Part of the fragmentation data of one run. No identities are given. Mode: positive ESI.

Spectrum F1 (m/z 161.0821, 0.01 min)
strong (>30%): 64.0654 68.0500 93.0451 96.0446 120.0557 121.0636 161.0821
medium (5-30%): 54.0344 64.0691 69.0453 79.0295 92.0497 95.0607 107.0606 111.0554 119.0606 134.0713
weak (<5%): 79.0420 93.8924 105.0449 108.0560 108.8524 110.0603 133.1019 144.0550

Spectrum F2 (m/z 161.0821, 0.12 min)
strong (>30%): 68.0500 93.0452 120.0558 161.0824
medium (5-30%): 54.0345 66.0344 79.0298 92.0497 95.0609 96.0450 111.0555 119.0602 121.0638 134.0715
weak (<5%): 51.9642 57.0454 67.0298 69.0453 74.9150 94.0401 107.0611 108.0564 146.0595 151.9491

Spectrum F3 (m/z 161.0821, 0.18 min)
strong (>30%): 93.0451 120.0558 161.0821
medium (5-30%): 54.0345 67.0296 68.0501 79.0295 95.0607 96.0448 111.0559 119.0603 121.0638 134.0715
weak (<5%): 54.9884 61.0092 66.0345 69.0452 77.9917 92.0499 94.0402 104.8583 105.0703 107.0608 108.0559 119.0860 133.1008

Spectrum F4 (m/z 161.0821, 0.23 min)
strong (>30%): 68.0501 93.0451 120.0558 121.0637 161.0822
medium (5-30%): 54.0346 79.0297 92.0499 95.0605 96.0448 111.0556 119.0605 134.0714
weak (<5%): 57.0455 69.0453 94.0405 94.0532 107.0611 108.0561

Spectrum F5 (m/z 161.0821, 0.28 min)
strong (>30%): 68.0501 93.0451 96.0447 120.0557 121.0635 161.0821
medium (5-30%): 54.0345 67.0295 69.0451 79.0296 80.0501 95.0606 111.0548 119.0602 134.0714
weak (<5%): 92.0498 107.0603

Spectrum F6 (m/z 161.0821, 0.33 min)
strong (>30%): 93.0451 120.0558 161.0821
medium (5-30%): 54.0346 67.0297 68.0501 79.0295 92.0498 95.0607 96.0448 119.0605 121.0637 134.0712
weak (<5%): 58.9622 66.0346 69.0453 80.0499 94.0530 105.0449 105.0699 107.0606 108.0557 111.0555

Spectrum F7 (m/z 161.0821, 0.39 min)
strong (>30%): 68.0501 93.0451 120.0558 161.0822
medium (5-30%): 54.0347 69.0453 79.0294 92.0499 95.0608 96.0448 119.0606 121.0642 134.0713
weak (<5%): 66.0346 67.0304 111.0552

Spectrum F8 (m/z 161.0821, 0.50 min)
strong (>30%): 68.0501 93.0451 120.0557 161.0822
medium (5-30%): 54.0345 67.0297 69.0453 79.0296 95.0608 96.0447 111.0556 119.0605 121.0640 134.0713
weak (<5%): 78.0348 92.0500 107.0609 119.0863 133.1015 151.0887

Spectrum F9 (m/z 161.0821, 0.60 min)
strong (>30%): 68.0500 93.0451 120.0558 121.0639 161.0822
medium (5-30%): 54.0345 67.0296 69.0454 79.0296 92.0497 95.0608 96.0448 105.0701 107.0605 108.0562 119.0606 134.0712
weak (<5%): 94.0404 111.0549 125.0769 133.0652 144.0556

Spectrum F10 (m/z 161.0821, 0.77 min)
strong (>30%): 68.0501 93.0451 120.0559 161.0822
medium (5-30%): 54.0345 79.0296 92.0495 95.0606 96.0447 111.0554 119.0605 121.0638 134.0711
weak (<5%): 67.0294 69.0456 88.0454 103.1097 108.0560 157.8527

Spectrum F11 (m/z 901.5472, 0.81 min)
strong (>30%): 545.2162
medium (5-30%): 499.2108 517.2214 518.2267 527.2059 529.2213 535.2324 546.2192 555.2000 573.2107 574.2138 605.2366
weak (<5%): 69.0702 83.0857 97.1011 471.2165 473.1907 489.2282 490.2322 500.2095 501.2346 516.2134 530.2249 562.2173 563.2265 564.2328 577.2425 606.2393

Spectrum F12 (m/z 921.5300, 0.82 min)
strong (>30%): 519.1949 537.2057 549.2054 565.2007 575.1844 593.1954 625.2217
medium (5-30%): 69.0706 83.0859 311.2950 483.2181 493.1783 509.1720 513.2307 520.1857 538.2114 547.1874 550.2076 555.2206 558.2262 566.2040 576.1922 582.2015 583.2109 584.2139 594.1981 626.2249 643.2319

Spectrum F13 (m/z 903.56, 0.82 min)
strong (>30%): 545.2187 546.2220 547.2239
medium (5-30%): 69.0705 499.2126 500.2173 501.2294 502.2393 517.2233 518.2272 519.2345 528.2122 529.2230 530.2268 531.2343 536.2385 556.2062 564.2326 573.2136 574.2169 575.2158 605.2396 606.2419
weak (<5%): 83.0861 474.1933 555.2025 563.2260 607.2450

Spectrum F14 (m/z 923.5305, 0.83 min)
strong (>30%): 521.1939 551.2052 566.2037 567.1994 595.1945 627.2198
medium (5-30%): 483.2189 484.2229 519.1935 520.1991 537.2050 538.2084 539.2043 549.2002 550.2091 552.2092 557.2214 565.2007 576.1866 577.1826 584.2100 585.2107 593.1970 594.1990 596.1960 625.2220 626.2247 645.2316

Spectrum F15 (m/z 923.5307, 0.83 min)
strong (>30%): 551.2053 552.2086 595.1941
medium (5-30%): 81.0702 495.1771 520.1904 521.1924 522.2026 539.2056 540.2043 553.2031 557.2120 567.1976 568.2015 569.2181 577.1863 585.2087 586.2177 596.1992 626.2170 627.2197 628.2185 645.2272
weak (<5%): 95.0858 483.2184 523.2090 550.2009 578.1801

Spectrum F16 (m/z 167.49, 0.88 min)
strong (>30%): 79.0217 134.9197
medium (5-30%): 61.0113 62.0191 62.9905 71.9298 72.9376 78.0139 89.9403 90.9481 102.9479 114.9863 115.9842 116.9093 117.9596 123.9915 124.9896 134.9559 143.9669 150.9510 152.9302 157.0108
weak (<5%): 81.0173 107.9506 139.0001 141.0162 144.9879 149.9434

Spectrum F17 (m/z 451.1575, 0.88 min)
strong (>30%): 451.1575
medium (5-30%): 63.9020 389.1580 407.1296
weak (<5%): 63.9056 104.9738 121.1481 220.9804 253.9886 254.9953 415.1439 433.1479

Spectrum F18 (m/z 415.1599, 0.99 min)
strong (>30%): 97.0651 109.0650 111.0441 125.0598 137.0597 151.0751 169.0858 179.0698 187.0750 207.1012 225.0753
medium (5-30%): 95.0496 97.0286 115.0391 135.0804 143.0336 153.0547 155.0702 177.0909 183.0650 191.0696 197.0807 201.0909 207.0647 209.0806 287.1268 315.1219 333.1332

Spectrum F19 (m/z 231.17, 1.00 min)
strong (>30%): 114.0916
medium (5-30%): 55.0550 131.1179 213.1597 214.1440
weak (<5%): 69.0705 72.0814 83.0496 85.9801 96.0809 97.0653 101.0600 115.0950 167.0704

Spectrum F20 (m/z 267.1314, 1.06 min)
strong (>30%): 153.0997 177.0546 267.1314
medium (5-30%): 79.0216 144.9471 151.0752 153.0544 179.0696 203.0702 207.0652
weak (<5%): 61.0111 62.0190 73.0470 97.0286 105.0693 137.0211 137.0593 145.9502 148.9900 150.9512 165.0551 188.9375 205.0151 205.0483 207.0319 231.0640 249.0757

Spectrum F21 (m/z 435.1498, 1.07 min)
strong (>30%): 85.0288 153.0544 165.0545 183.0651 219.0651
medium (5-30%): 69.0341 87.0446 97.0288 137.0597 141.0544 177.0546 179.0696 189.0541 191.0702 207.0650 231.0655 237.0761 249.0760
weak (<5%): 64.9508 81.0340 91.0394 115.0390 127.0391 145.0498 150.9509 166.0581 184.0683 191.9534

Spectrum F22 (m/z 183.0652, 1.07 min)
strong (>30%): 85.0289 137.0597 165.0546 183.0652
medium (5-30%): 68.9976 81.0340 83.0496 95.0496 105.0338 107.0495 109.0651 123.0442 151.0388 153.0546 155.9747
weak (<5%): 57.0342 73.0652 79.0547 97.0653 109.0287 113.9638 114.9484 125.0600 132.9589 138.0631 154.9465 166.0580 177.9564

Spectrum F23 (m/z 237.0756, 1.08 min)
strong (>30%): 177.0545 219.0651
medium (5-30%): 55.0186 81.0340 97.0287 98.9756 137.0597 141.0544 151.0754 153.0542 163.0753 165.0545 178.0577 179.0701 190.0622 191.0701 207.0654
weak (<5%): 69.0340 85.0289 131.0491 135.0804 149.0593 163.0383 176.0472 192.9622 206.0573 219.0185 237.0761

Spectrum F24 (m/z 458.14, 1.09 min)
strong (>30%): 317.0846 458.1353
medium (5-30%): 163.0370 318.0899
weak (<5%): 58.8932 62.9589 141.0548 157.9667 184.8573 187.0754 189.0368 245.0622 253.9864 275.0730 325.0907 370.2277

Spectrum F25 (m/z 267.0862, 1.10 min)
strong (>30%): 177.0545 189.0544 207.0649 249.0756
medium (5-30%): 55.0185 81.0338 144.9473 149.0600 151.0751 153.0544 161.0597 163.0389 165.0546 167.0699 179.0698 183.0649 188.0461 192.0416 193.0497 194.0574 195.0647 205.0490 206.0574 208.0686 216.0423 220.0723 221.0809 234.0519

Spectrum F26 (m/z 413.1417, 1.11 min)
strong (>30%): 413.1420
weak (<5%): 174.9257 191.0313 249.1814

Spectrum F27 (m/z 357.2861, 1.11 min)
strong (>30%): 114.0916 131.1180 227.1754 244.2019 340.2592 357.2861
medium (5-30%): 96.0811 113.1076 209.1649 226.1911 322.2489 339.2756
weak (<5%): 65.0752 69.0702 97.0652 115.0951 210.1489 210.1682 228.1586 228.1789 245.2053 341.2636

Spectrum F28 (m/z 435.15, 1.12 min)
strong (>30%): 85.0289 153.0547 165.0547 183.0650 219.0649
medium (5-30%): 64.9720 69.0341 97.0287 123.0442 137.0600 141.0540 177.0549 191.0698 207.0655 237.0753
weak (<5%): 57.0341 61.0289 87.0444 91.0394 109.0288 115.0394 127.0389 166.0585 179.0699 181.0496 189.0546 231.0649 261.0759

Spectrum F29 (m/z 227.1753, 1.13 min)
strong (>30%): 227.1752
medium (5-30%): 96.0811 113.1075 114.0915 167.0036 209.1647
weak (<5%): 61.0113 69.0703 79.0546 97.0648 97.0845 115.0753 139.0088 157.0195 165.0060 167.0701 185.0145 210.1483 210.1673

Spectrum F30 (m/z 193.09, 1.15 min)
strong (>30%): 162.0674
medium (5-30%): 133.0648 150.0676 151.0753 161.0594 163.0710 165.0909 178.0624
weak (<5%): 61.0113 62.0191 88.9527 105.0700 116.9293 134.9399 135.0439 135.0803 137.0595 147.0439 150.9509 175.0750

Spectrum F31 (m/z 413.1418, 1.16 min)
strong (>30%): 413.1416
medium (5-30%): 85.9016 95.9588 109.0650 203.0522 251.1655 383.7922

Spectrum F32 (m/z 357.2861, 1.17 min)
strong (>30%): 114.0915 131.1179 227.1752 244.2017 340.2589 357.2861
medium (5-30%): 96.0811 209.1647 226.1915 228.1790 322.2486 339.2752
weak (<5%): 61.0112 69.0704 113.1077 115.0951 210.1486 226.1436 228.1584 243.1702 245.2046 339.2316 341.2629

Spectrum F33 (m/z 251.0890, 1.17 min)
strong (>30%): 177.0546 205.0495 219.0289 233.0446 233.1261
medium (5-30%): 147.0436 149.0602 175.0385 190.0258 191.0339 206.0528
weak (<5%): 61.0113 79.0216 107.0501 119.0491 121.1015 161.0597 162.0313 173.0234 175.0262 179.0339 218.0226

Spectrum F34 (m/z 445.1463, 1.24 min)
strong (>30%): 64.0053 176.0443 205.0462 218.0544 415.1346 445.1463
medium (5-30%): 64.0017 92.0188 122.9135 188.0445 219.0627 248.0649 256.7900 343.7463 423.9417 427.1328

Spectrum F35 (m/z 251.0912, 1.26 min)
strong (>30%): 191.0701 233.0806
medium (5-30%): 55.0185 145.0648 146.0726 151.0752 161.0596 162.0674 165.0909 174.0674 177.0908 178.0622 179.0700 189.0544 190.0624 192.0737 193.0857 204.0780 205.0856 221.0806
weak (<5%): 121.0648 133.0645 150.0674 173.0596 201.0543 203.0705 220.0731 234.0837

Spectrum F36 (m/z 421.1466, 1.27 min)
strong (>30%): 421.1467
medium (5-30%): 377.1205
weak (<5%): 123.0441 378.1260 403.1335

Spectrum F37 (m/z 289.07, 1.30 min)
strong (>30%): 123.0442 163.0389
medium (5-30%): 139.0389 151.0389 187.0390 205.0496 245.0445
weak (<5%): 83.0133 95.0496 111.0077 124.0467 127.0390 135.0442 145.0283 149.0596 159.0441 161.0601 164.0421 177.0543 185.0598 197.0593 201.0548 215.0705 225.0545 243.0657 253.0495 271.0601 289.0702

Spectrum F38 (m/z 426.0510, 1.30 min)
strong (>30%): 163.0392 223.9769 237.9563 246.9931 259.0605 343.9983
medium (5-30%): 139.0392 161.0602 205.9666 217.9907 229.0499 241.0499 241.9875 243.0663 247.0605 247.9962 265.0037 271.0605 289.0714 301.9880 314.9962 316.0030 334.0133 345.0000
weak (<5%): 194.9743 213.0550 221.9611 225.0553

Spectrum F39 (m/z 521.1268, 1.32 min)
strong (>30%): 206.0550 207.0627 521.1262
medium (5-30%): 337.0528
weak (<5%): 110.0053 192.0023 205.0468 333.0062 360.8665 453.3924

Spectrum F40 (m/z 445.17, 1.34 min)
strong (>30%): 187.0754 201.0547 213.0908 215.0700 219.0655 225.0919 229.0862 239.1070 241.0863 253.0867 257.0814 267.1014 269.0801 271.0959 285.1122 289.0706 295.0959 313.1075 347.1132 365.1230
medium (5-30%): 199.0755 203.0702 243.1012 259.0966 269.1177 281.0807 287.0911 331.1185

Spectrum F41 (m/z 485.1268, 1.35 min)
strong (>30%): 317.0843 485.1259
medium (5-30%): 63.9104 191.0312 229.0685 318.0854 353.0848 443.1165
weak (<5%): 78.9345 84.9798 100.0104 102.0919 153.0180 169.0341 185.0415 227.0400 245.0635 269.0451 273.9212 275.0743 285.7688 335.0719 335.1435 387.0233

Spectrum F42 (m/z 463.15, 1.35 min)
strong (>30%): 205.0471
medium (5-30%): 193.0492 206.0500 211.0595 266.0761 283.9800
weak (<5%): 69.0340 85.0287 97.0289 169.0500 181.0496 219.0637 235.0597 247.0605 254.9774 259.0597 267.0811 343.9989

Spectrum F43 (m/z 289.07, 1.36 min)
strong (>30%): 123.0442 163.0388
medium (5-30%): 139.0389 151.0389 187.0388 205.0495 245.0439
weak (<5%): 111.0080 124.0467 135.0438 145.0282 159.0444 197.0597 225.0544 243.0657

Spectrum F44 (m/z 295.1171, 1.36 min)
strong (>30%): 109.0650 137.0597 149.0961 175.1116 187.0750 203.1069 295.1175
medium (5-30%): 111.0440 121.0653 159.0801 159.1164 161.0957 162.1037 163.0758 163.1116 165.0909 177.0912 179.1065 185.0959 187.1115 189.0908 191.1066 201.0908 207.1019 231.1010 234.9882 247.0603 259.0958

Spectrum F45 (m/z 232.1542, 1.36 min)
strong (>30%): 114.0916
medium (5-30%): 55.0550 96.0811 101.0600 132.1019 214.1437
weak (<5%): 69.0705 73.0651 79.0548 83.0497 97.0653 115.0755 115.0949 215.1470

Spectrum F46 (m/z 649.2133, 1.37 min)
strong (>30%): 137.0598 147.0441 179.0703
medium (5-30%): 85.0289 119.0495 123.0442 139.0390 148.0474 151.0751 163.0389 165.0546 167.0702 193.0492 299.0912 317.1017
weak (<5%): 127.0395 138.0633 149.0590 151.0392 161.0596 163.0753 175.0392 181.0490 203.0706 205.0491 257.0814 267.0653 287.0912

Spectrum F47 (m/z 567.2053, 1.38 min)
strong (>30%): 205.0470 293.0993 307.1150
medium (5-30%): 279.0840 567.2056
weak (<5%): 206.0503 218.0552 249.0737 265.0675 266.0754 294.1024 305.0997 308.1188 323.1094 492.1587

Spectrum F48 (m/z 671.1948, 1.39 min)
strong (>30%): 357.0941 519.1479
medium (5-30%): 203.0522 321.0740 339.0836 381.1168 509.1400 520.1532 671.1968
weak (<5%): 185.0417 219.0607 231.8475 340.0880 358.0958 397.4156 491.1339

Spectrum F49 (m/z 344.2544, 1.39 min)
strong (>30%): 114.0916 227.1753
medium (5-30%): 96.0811 131.1179 228.1593 244.2019 314.9946 326.2437 327.2269
weak (<5%): 55.0549 64.0932 69.0705 89.0601 98.9757 101.0600 113.1076 115.0754 115.0946 123.0442 158.9966 194.9733 195.1491 212.9844 214.1432 223.9766 226.1907 237.9559 241.9873

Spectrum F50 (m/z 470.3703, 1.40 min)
strong (>30%): 114.0916 209.1648 227.1753 244.2019 322.2489 340.2590 357.2859 470.3702
medium (5-30%): 96.0811 113.1075 131.1179 226.1913 228.1596 228.1792 339.2752 358.2901 435.3330 452.3595 453.3437
weak (<5%): 69.0703 115.0948 208.1805 210.1488 210.1686 245.2056 323.2556 341.2603 454.3472

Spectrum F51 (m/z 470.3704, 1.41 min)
strong (>30%): 114.0915 209.1647 227.1751 244.2017 340.2580 357.2859
medium (5-30%): 96.0811 113.1074 115.0949 131.1178 210.1683 226.1912 228.1589 228.1790 245.2053 322.2484 323.2529 339.2750 341.2637 358.2891 452.3596 453.3470 454.3469 470.3702
weak (<5%): 69.0703 132.1214 210.1488 435.3333

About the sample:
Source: Euphorbiaceae
Mass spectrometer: Q-Exactive Plus
Preparation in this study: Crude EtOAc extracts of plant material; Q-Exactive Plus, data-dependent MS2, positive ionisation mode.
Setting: New Caledonia
Method: Q-Exactive Plus, ddMS2, positive mode
Material: plant crude extract
Extract: ethyl acetate
Study: New Caledonian Euphorbiaceae part1
Keywords: euphorbiaceae, new-caledonia
